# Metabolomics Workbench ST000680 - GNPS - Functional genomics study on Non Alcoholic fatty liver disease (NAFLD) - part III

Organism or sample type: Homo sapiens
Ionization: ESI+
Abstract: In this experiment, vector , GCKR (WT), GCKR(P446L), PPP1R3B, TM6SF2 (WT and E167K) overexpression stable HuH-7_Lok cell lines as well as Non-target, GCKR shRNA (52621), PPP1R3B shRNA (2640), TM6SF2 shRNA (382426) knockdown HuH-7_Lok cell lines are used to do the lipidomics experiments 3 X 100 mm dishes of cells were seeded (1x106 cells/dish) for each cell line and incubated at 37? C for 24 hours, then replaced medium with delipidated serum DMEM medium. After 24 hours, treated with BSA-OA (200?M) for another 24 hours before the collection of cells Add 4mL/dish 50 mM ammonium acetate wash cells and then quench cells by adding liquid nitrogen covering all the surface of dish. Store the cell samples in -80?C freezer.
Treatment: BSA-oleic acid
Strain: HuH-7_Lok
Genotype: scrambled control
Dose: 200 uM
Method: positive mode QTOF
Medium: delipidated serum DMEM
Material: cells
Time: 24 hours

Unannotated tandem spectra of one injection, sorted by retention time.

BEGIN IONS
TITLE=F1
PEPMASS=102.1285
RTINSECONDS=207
58.0704 3
60.0467 87
60.0828 24
84.0798 2
102.1277 100
END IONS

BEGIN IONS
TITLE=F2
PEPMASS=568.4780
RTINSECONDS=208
89.0619 3
177.1083 4
327.2125 11
357.3306 4
551.4451 29
568.4720 100
END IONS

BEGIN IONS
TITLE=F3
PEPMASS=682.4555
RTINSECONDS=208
59.0694 3
119.0858 9
133.0586 5
279.1126 10
411.1882 12
469.1105 9
531.2677 32
581.2758 7
609.2628 24
609.3064 19
637.3174 19
637.3704 15
665.3325 100
665.3751 20
665.4490 43
END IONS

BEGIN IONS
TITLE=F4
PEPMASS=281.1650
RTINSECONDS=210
121.0279 4
122.0337 6
123.0315 4
149.0223 52
150.0262 83
151.0275 100
205.0828 2
206.0866 9
207.0896 15
239.1511 2
281.1677 30
END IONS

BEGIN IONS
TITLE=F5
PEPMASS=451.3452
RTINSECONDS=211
59.0625 24
59.0763 3
60.0659 12
60.0825 2
149.0205 9
173.0810 5
173.1237 2
349.2554 3
362.9973 2
392.2808 1
406.9719 4
416.3662 2
433.3920 4
433.4111 3
451.3512 100
END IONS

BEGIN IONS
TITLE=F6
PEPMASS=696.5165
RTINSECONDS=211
59.0615 2
184.0740 19
279.1588 1
413.2573 1
581.5443 2
637.3294 1
696.5151 100
END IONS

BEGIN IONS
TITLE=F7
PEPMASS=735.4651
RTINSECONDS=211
163.1099 8
184.0684 24
184.0777 14
219.1668 8
219.1835 2
345.1461 4
345.2234 6
388.1586 8
550.2510 7
606.3093 26
606.3347 5
673.2249 11
675.3047 3
735.4597 100
END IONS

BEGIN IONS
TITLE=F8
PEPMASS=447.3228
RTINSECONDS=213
59.0631 30
133.0836 2
149.0249 1
149.0298 2
167.0289 3
184.0724 2
325.0056 2
365.1360 3
373.2433 1
387.1753 3
387.3205 7
387.3531 3
411.2331 3
412.3616 2
429.0840 7
429.2564 2
429.3091 1
429.3588 2
430.3186 1
430.3391 2
447.3241 100
END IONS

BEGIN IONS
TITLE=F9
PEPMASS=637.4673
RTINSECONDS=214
393.0822 6
449.1575 5
457.3037 4
469.1073 4
499.3116 5
515.2533 16
517.3207 94
525.1595 5
525.1765 22
533.2594 4
535.3325 9
555.2589 4
575.2997 6
577.1908 4
577.2629 5
577.2891 6
577.3177 10
577.3416 19
577.3696 12
581.2416 76
628.9599 15
637.4656 100
END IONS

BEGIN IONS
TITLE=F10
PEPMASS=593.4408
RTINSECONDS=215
89.0624 2
133.0852 3
177.1117 2
184.0695 1
199.1195 1
219.1219 1
221.1350 1
243.1531 1
265.1619 1
279.1593 1
341.3444 2
385.3665 2
458.7801 2
459.2946 1
533.3024 2
575.2839 2
575.3912 2
576.3560 6
584.9259 18
584.9804 1
591.3754 1
593.4398 100
END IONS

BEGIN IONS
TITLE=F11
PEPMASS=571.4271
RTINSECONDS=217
89.0549 1
89.0639 2
122.0770 2
133.0874 3
146.0897 1
177.1106 4
221.1372 1
265.1683 2
293.2109 3
301.1339 2
341.3299 2
355.7905 2
385.3647 3
413.2510 2
413.2659 7
428.2574 3
562.9118 19
562.9427 4
571.4262 100
END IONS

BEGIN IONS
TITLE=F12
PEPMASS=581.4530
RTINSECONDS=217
59.0631 10
162.9443 1
196.1707 6
213.2008 1
301.1369 16
302.1429 21
303.1427 23
423.3710 2
540.1945 5
581.4469 100
END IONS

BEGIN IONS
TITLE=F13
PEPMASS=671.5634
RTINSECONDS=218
286.2456 3
301.1396 3
393.2961 21
541.1648 2
542.1606 9
597.2239 4
598.2208 25
654.2834 100
671.5598 25
END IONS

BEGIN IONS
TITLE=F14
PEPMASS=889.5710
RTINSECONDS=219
59.0622 2
184.0739 2
367.3331 1
401.3553 1
463.3751 2
471.2578 2
488.3555 24
489.2430 4
489.2821 4
489.3516 15
499.3063 1
499.4056 1
590.5148 2
680.0208 1
829.4929 3
831.5743 2
831.6008 2
871.5378 4
871.5626 1
871.6418 7
872.5817 1
889.5607 100
END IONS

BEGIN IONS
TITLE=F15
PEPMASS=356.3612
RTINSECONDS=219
59.0633 30
88.1139 2
109.1019 3
161.0905 11
175.1101 4
177.0908 5
249.1837 24
253.1373 12
298.3145 13
303.3040 4
321.3054 6
338.2298 6
338.3374 43
338.3549 13
339.3222 1
339.3446 11
356.3600 100
END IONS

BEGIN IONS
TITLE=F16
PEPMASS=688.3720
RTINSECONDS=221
105.0729 3
113.1345 3
149.0224 18
150.0307 3
167.0323 4
279.1590 13
280.1588 6
281.1661 7
285.1648 8
391.2773 25
392.2815 19
393.2938 19
403.2177 8
411.2035 4
431.2170 18
431.2423 3
533.2750 4
549.2656 12
551.2817 37
671.3416 45
671.4926 9
688.3718 100
END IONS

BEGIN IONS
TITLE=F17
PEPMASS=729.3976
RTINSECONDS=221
59.0613 3
184.0665 2
184.0817 2
219.1711 2
401.3315 4
476.2895 3
712.5539 2
729.4056 100
END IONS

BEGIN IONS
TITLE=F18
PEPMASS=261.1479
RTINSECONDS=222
98.9774 100
99.9836 35
140.0004 24
141.0364 18
158.9961 47
159.0350 13
159.9985 6
160.0360 38
201.0529 7
220.0591 30
261.1443 8
END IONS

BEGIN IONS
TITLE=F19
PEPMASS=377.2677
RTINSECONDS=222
57.0704 6
71.0910 3
85.1015 4
95.0842 2
96.0890 3
149.0221 100
167.0324 15
217.0518 7
247.1346 2
256.9670 46
261.0393 8
267.2709 3
268.2701 7
274.9698 4
279.1544 20
279.1733 4
341.2360 3
341.3008 8
342.3080 60
359.3240 3
360.3258 34
377.2690 29
END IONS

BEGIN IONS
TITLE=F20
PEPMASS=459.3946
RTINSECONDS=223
59.0628 46
121.1030 1
135.1142 2
149.1322 2
150.1328 1
163.1493 2
175.1447 1
177.1610 1
178.1680 1
217.1956 1
218.1967 1
245.1914 1
301.1333 4
301.1481 2
301.2564 2
401.3358 9
423.3622 1
424.3623 14
442.2208 1
442.3706 5
442.3947 2
459.3917 100
END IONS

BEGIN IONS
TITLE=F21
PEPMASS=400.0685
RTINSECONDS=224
59.0629 7
88.1108 13
95.0839 6
175.0125 12
256.9592 19
257.1991 10
257.9647 10
347.3319 11
365.3167 100
382.3058 12
383.2889 12
383.3327 82
383.3453 12
END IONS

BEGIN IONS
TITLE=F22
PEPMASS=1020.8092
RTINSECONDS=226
620.4819 29
620.9781 4
820.6479 100
821.1467 27
1020.8094 96
END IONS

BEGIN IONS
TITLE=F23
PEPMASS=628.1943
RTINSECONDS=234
207.0312 5
223.0631 23
241.0742 3
266.9984 16
281.0501 17
297.0821 7
341.0167 15
355.0696 79
371.0996 100
389.1109 3
429.0890 14
445.1201 26
593.1571 8
611.1682 6
628.1938 76
END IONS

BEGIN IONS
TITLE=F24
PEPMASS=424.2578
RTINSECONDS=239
57.0738 2
71.0864 5
78.9686 3
106.9622 3
108.9776 5
133.0854 2
136.9717 58
164.9662 46
182.9769 79
295.1010 37
323.2267 3
407.2255 100
407.2887 3
407.3389 3
424.2531 30
END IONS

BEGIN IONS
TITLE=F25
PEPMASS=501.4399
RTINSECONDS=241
59.0638 19
111.0537 2
111.0924 42
111.1134 1
171.1253 1
400.3268 1
413.2561 2
441.3192 7
441.3509 4
443.3373 2
443.3488 3
466.3757 5
484.3401 3
484.3696 4
501.4416 100
END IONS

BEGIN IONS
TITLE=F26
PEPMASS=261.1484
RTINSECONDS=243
98.9788 76
99.9771 19
139.9979 8
149.0231 100
158.9934 29
159.0361 47
END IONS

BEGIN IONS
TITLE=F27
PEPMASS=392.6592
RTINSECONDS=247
57.0731 4
71.0877 6
113.1333 3
121.0288 4
149.0231 100
150.0262 67
167.0339 16
168.0373 10
262.1522 3
279.1595 6
280.1627 10
END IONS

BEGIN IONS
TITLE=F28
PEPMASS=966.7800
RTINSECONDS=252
365.3144 3
369.3531 78
383.3080 2
383.3307 4
401.3417 100
418.3650 45
540.3146 2
561.2148 2
563.3903 2
566.2801 4
566.4460 44
566.4867 2
568.4343 2
781.4330 3
797.4601 3
837.4747 3
908.6893 3
949.5254 4
949.6102 3
949.7565 9
966.7731 78
END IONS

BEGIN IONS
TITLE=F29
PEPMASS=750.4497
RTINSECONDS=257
184.0728 17
185.0733 4
186.0800 1
219.1750 2
253.2127 1
360.1886 1
360.3170 1
413.2665 29
532.2742 1
567.4365 2
591.4822 1
591.5035 1
609.4728 1
691.4185 5
692.4595 1
730.5105 1
731.5438 2
732.5424 28
732.5920 2
733.4972 1
750.4562 100
END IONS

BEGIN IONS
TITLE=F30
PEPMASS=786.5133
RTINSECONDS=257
59.0623 2
184.0733 20
332.1614 3
396.2835 1
414.2721 3
550.3207 1
601.5238 1
603.4440 1
627.4932 2
645.4930 1
670.4774 2
726.4306 1
727.4268 3
727.4771 1
728.5244 2
768.4656 1
768.5312 7
768.5739 2
786.5173 100
END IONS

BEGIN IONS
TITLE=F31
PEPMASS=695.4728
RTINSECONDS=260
59.0639 2
163.1120 2
184.0705 1
203.1415 1
219.1735 43
510.2487 1
566.3177 3
580.5367 9
580.5710 1
622.3918 1
635.2802 2
639.3344 1
678.4240 2
695.4732 100
END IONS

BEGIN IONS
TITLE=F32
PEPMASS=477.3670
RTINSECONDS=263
59.0624 27
86.0714 1
88.1108 1
370.1129 3
436.3914 2
460.2969 3
477.3633 100
END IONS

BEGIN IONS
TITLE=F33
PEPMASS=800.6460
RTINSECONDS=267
141.1648 1
149.0226 1
184.0735 8
221.1340 1
265.1628 1
339.2860 1
391.2820 3
392.2873 4
393.2885 3
405.3146 1
493.3801 1
615.5275 1
641.4970 1
641.5220 1
741.4493 1
780.0723 1
782.5631 24
800.6351 100
END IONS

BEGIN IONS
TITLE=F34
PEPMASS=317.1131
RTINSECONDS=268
59.0636 4
88.1120 1
98.9742 4
102.0904 2
128.9591 6
190.9096 3
256.9636 21
281.2547 2
282.2462 1
300.1686 1
300.2505 6
300.2738 1
317.1156 100
END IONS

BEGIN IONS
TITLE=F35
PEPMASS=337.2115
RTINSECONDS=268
59.0624 100
254.1485 2
279.0953 12
337.2083 67
END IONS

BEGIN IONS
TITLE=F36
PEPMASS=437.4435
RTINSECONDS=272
59.0650 5
85.1031 4
88.1105 13
149.0228 31
150.0272 13
167.0326 5
184.0742 5
217.0541 16
235.0584 5
261.0480 22
262.1490 3
321.0621 8
375.2718 4
376.2868 4
377.0662 5
377.1250 100
377.2966 38
377.3204 4
392.2812 44
402.3484 5
420.3156 10
437.4450 14
END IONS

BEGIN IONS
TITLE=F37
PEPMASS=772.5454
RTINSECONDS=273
184.0721 13
589.4825 1
613.4888 1
631.5095 1
713.5022 1
754.5375 14
770.0491 1
772.5440 100
END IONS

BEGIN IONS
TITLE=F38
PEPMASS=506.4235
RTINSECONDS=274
88.1136 60
102.0924 1
115.0854 2
116.1437 2
321.0222 5
321.1170 1
377.0936 11
377.1044 6
377.1785 3
377.1899 10
423.1711 2
428.2630 3
429.2450 1
433.1357 5
433.1664 8
433.2505 10
471.2260 5
489.2090 16
489.2318 6
489.2874 3
489.3088 20
506.4177 100
END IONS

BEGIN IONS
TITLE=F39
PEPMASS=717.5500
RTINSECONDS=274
184.0742 20
185.0777 1
280.1581 1
301.1439 1
378.0678 1
383.2641 1
446.2045 1
465.3498 3
465.3754 1
537.5034 1
555.5050 2
558.4547 3
576.4519 1
576.4727 1
576.4993 1
602.5336 1
657.3293 1
658.3900 1
699.4839 11
699.5745 1
717.5422 100
END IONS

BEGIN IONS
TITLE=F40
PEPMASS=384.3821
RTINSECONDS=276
88.1120 2
296.2961 4
302.1443 19
336.3608 12
347.2746 2
348.3492 6
348.3683 8
349.3424 2
366.3137 2
366.3697 100
367.2544 2
367.3504 2
367.3724 5
END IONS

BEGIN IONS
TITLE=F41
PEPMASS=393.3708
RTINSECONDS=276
59.0611 3
71.0869 5
109.1004 6
113.1320 5
121.0272 3
123.0322 2
149.0232 100
150.0268 95
151.0274 61
167.0327 16
168.0388 13
169.0416 12
263.1655 2
279.1550 4
280.1644 10
281.1616 19
310.1499 2
323.2684 2
393.3705 19
END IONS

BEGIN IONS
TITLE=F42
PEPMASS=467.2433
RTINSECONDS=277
59.0618 1
301.1460 1
323.3154 1
324.3289 2
407.3349 1
425.3419 1
426.3389 10
432.2511 1
450.1808 1
467.2416 100
END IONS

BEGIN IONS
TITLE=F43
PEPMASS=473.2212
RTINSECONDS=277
147.0197 10
147.1164 3
165.0298 4
210.9930 3
229.0020 4
305.0346 4
361.0960 10
361.1925 5
417.1588 100
473.2224 52
END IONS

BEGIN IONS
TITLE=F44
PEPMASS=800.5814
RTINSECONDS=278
184.0730 12
341.3049 1
391.2856 1
392.2843 1
392.3920 1
393.2929 2
410.4131 1
641.4863 1
641.5234 3
659.5133 1
782.5640 32
800.5710 100
END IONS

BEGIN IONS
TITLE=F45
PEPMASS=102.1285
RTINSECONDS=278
58.0676 3
60.0465 100
60.0836 23
74.0981 2
102.1273 98
END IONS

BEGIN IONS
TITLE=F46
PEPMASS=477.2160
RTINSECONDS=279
57.0736 2
59.0629 13
147.1195 2
215.1414 6
223.0519 13
243.1707 4
271.2055 13
277.1318 2
279.1125 19
287.0258 2
305.0352 12
335.1764 47
361.0968 34
417.1583 100
436.3835 4
477.2220 10
END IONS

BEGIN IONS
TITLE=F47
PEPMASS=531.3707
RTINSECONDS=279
59.0646 11
88.1126 26
89.1132 6
119.0876 4
471.3539 7
513.2297 7
531.3663 100
END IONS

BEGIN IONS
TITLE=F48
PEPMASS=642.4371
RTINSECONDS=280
119.0833 7
239.2288 2
385.2844 5
456.1247 3
467.3690 4
487.3429 4
505.3484 9
505.3667 3
511.1843 5
512.2074 8
513.1995 15
568.2601 7
569.2595 13
582.2593 2
621.2913 3
621.3126 6
624.3348 6
625.3206 100
625.4070 30
642.4393 33
END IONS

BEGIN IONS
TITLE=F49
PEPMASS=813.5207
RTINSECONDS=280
184.0709 9
219.1746 7
248.1607 2
312.2499 2
377.1805 15
595.3431 4
595.3686 5
628.5267 3
643.2885 4
753.1890 1
754.4473 1
757.4476 7
760.4734 4
778.5381 1
795.5115 1
795.5407 2
795.5711 7
795.6067 2
796.4868 2
796.5195 6
810.9500 2
813.5296 100
END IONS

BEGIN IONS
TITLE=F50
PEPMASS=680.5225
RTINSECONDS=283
59.0633 43
60.0660 4
184.0725 26
271.2050 3
279.1151 3
335.1778 4
453.1192 4
509.1826 23
565.2467 17
621.3099 100
622.3156 4
678.1974 4
680.5216 35
END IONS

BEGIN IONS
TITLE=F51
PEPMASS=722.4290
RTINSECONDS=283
101.1076 1
102.1281 25
184.0719 2
509.1847 6
565.2454 4
621.3105 71
722.4277 100
END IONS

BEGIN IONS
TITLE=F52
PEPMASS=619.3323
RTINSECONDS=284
196.1757 29
329.0560 13
342.3110 13
456.3335 15
478.4052 46
478.4288 92
509.1676 63
565.2473 100
584.3793 17
END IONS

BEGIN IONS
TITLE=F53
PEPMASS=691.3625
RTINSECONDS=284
71.0619 12
184.0721 4
301.1400 2
413.2665 7
622.3322 1
632.4643 1
673.4886 1
691.3589 100
END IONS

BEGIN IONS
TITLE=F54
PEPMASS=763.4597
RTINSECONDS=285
143.1174 25
143.1545 89
184.0720 20
311.2589 23
312.2616 22
337.2662 8
337.2815 5
338.2755 13
339.2690 6
340.2924 6
509.1787 4
603.5084 4
604.4983 27
622.5149 4
643.2919 12
703.2944 48
722.2445 10
728.5115 8
745.5359 60
746.4899 14
746.5172 9
763.4506 100
END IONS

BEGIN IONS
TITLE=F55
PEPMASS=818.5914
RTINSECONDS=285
184.0724 12
339.2897 1
341.3051 1
575.5122 1
641.5137 2
659.5192 2
677.5464 2
702.4788 1
782.5377 1
784.5873 4
800.5740 11
818.5867 100
END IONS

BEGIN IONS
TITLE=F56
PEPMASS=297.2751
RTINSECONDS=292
121.0278 3
122.0316 3
149.0232 100
150.0263 90
205.0858 9
206.0889 24
247.2392 4
265.2543 5
280.1630 34
END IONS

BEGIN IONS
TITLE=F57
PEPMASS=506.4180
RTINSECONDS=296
88.0773 3
88.1128 100
433.2497 6
489.3220 43
506.4144 57
END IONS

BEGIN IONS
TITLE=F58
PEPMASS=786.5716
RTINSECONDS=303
184.0737 13
522.3580 1
597.4716 2
601.5055 1
603.4730 1
627.5117 1
627.5391 1
645.5313 1
727.4162 2
727.4458 1
727.4723 1
727.5037 1
728.5241 32
768.5317 3
768.5606 8
769.5054 1
784.0433 1
786.5767 100
END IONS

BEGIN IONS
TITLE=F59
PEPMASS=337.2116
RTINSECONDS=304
59.0622 100
254.1500 2
278.2104 2
279.1040 8
337.2086 67
END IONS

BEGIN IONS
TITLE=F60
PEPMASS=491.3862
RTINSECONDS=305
59.0627 22
100.1156 2
101.1095 4
474.3042 13
491.3844 100
END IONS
